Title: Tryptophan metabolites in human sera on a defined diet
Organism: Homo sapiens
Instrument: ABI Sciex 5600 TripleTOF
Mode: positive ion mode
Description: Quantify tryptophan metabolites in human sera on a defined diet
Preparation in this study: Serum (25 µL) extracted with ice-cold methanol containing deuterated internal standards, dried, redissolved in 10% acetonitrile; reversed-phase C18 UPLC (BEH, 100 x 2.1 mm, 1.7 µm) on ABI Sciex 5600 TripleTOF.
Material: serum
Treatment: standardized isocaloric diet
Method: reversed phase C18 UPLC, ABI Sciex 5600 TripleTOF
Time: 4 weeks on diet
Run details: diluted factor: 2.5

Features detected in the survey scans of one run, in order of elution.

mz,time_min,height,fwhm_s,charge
335.293,14.72,1.1e2,30,-
491.397,14.72,1.1e2,30,-
395.376,14.72,9.8e1,28,-
253.244,14.72,7.9e1,21,-
359.334,14.76,4.0e2,16,-
183.155,14.76,3.9e2,12,-
451.335,14.76,1.7e2,14,3
237.210,14.76,1.4e2,18,-
399.817,14.76,1.1e2,62,-
393.255,14.76,7.1e1,18,-
331.247,14.76,6.1e1,14,-
421.304,14.80,2.4e2,9,-
487.412,14.80,2.2e2,18,-
277.244,14.80,1.8e2,32,-
365.308,14.80,1.6e2,28,-
313.180,14.80,1.6e2,41,-
436.656,14.80,1.5e2,21,3
398.322,14.80,1.4e2,21,-
459.382,14.80,1.3e2,18,-
405.341,14.80,1.2e2,34,-
445.420,14.80,1.2e2,32,-
420.802,14.80,1.1e2,41,-
425.837,14.80,1.0e2,23,-
393.381,14.80,8.2e1,28,-
347.299,14.84,2.9e2,23,-
423.818,14.84,2.5e2,51,-
498.392,14.84,2.4e2,18,-
250.204,14.84,1.9e2,30,-
490.917,14.84,1.7e2,18,-
211.189,14.84,1.6e2,21,-
422.310,14.84,1.6e2,18,-
220.202,14.84,1.2e2,32,-
493.057,14.84,1.0e2,11,-
225.208,14.84,9.6e1,32,-
421.980,14.84,8.3e1,14,-
482.399,14.87,5.0e2,9,2
346.309,14.87,4.5e2,16,-
387.300,14.87,2.8e2,30,-
493.894,14.87,2.6e2,18,-
433.340,14.87,1.6e2,14,-
